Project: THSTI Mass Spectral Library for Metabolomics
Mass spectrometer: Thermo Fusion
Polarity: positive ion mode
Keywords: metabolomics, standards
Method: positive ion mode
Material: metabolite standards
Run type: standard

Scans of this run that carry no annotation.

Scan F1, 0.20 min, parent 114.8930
[96.0807,776]
[79.0541,712]
[74.0963,395]
[72.0806,999]
[69.0699,394]
[55.9784,277]
[50.0732,283]

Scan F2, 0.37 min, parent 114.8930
[96.0807,639]
[80.0573,260]
[79.0541,695]
[74.0963,560]
[72.0806,999]
[69.0698,368]

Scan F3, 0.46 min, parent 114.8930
[96.0807,588]
[79.0542,627]
[74.0962,639]
[72.0806,999]
[52.9068,290]

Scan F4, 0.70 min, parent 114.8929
[96.0807,716]
[79.0541,792]
[73.9527,281]
[72.0806,999]
[69.0700,300]
[50.9620,269]

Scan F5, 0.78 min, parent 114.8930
[96.0806,503]
[79.0540,828]
[74.0963,427]
[72.0807,999]

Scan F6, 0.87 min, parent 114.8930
[114.8927,295]
[96.0810,304]
[79.0541,543]
[72.0808,999]
[69.0698,329]

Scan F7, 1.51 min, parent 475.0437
[475.0423,157]
[457.0338,60]
[391.0000,37]
[278.9848,158]
[257.0028,999]
[241.0289,120]
[238.9924,208]
[223.0185,50]
[220.9823,62]
[172.9607,61]
[160.9610,208]
[158.9426,43]
[144.9870,66]
[120.9662,68]

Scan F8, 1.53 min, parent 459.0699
[459.0674,330]
[441.0586,212]
[423.0483,78]
[375.0264,102]
[287.3108,55]
[263.0108,207]
[241.0289,999]
[223.0183,430]
[205.0079,182]
[202.9897,65]
[156.9866,201]
[144.9869,440]
[142.9688,190]
[132.9867,107]
[120.9867,141]
[118.9712,67]
[104.9921,183]
[67.9867,51]

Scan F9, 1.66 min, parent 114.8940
[99.9273,276]
[96.0806,605]
[92.0581,284]
[91.0574,401]
[85.9287,256]
[80.0575,253]
[79.0540,999]
[74.0964,546]
[72.0807,874]
[69.0697,422]

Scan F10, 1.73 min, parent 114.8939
[104.9771,327]
[97.8725,300]
[96.0806,625]
[79.0541,999]
[74.0963,778]
[74.0602,285]
[72.0807,977]
[69.0698,530]

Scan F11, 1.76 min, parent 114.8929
[114.8929,605]
[105.1326,315]
[97.0646,435]
[96.0807,759]
[85.0411,278]
[79.0541,999]
[77.0124,279]
[74.0963,780]
[72.0807,860]
[69.0698,371]
[57.8979,342]

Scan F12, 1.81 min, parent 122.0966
[105.0699,999]
[105.0448,42]
[103.0542,128]
[95.0492,117]
[79.0543,141]
[77.0386,57]
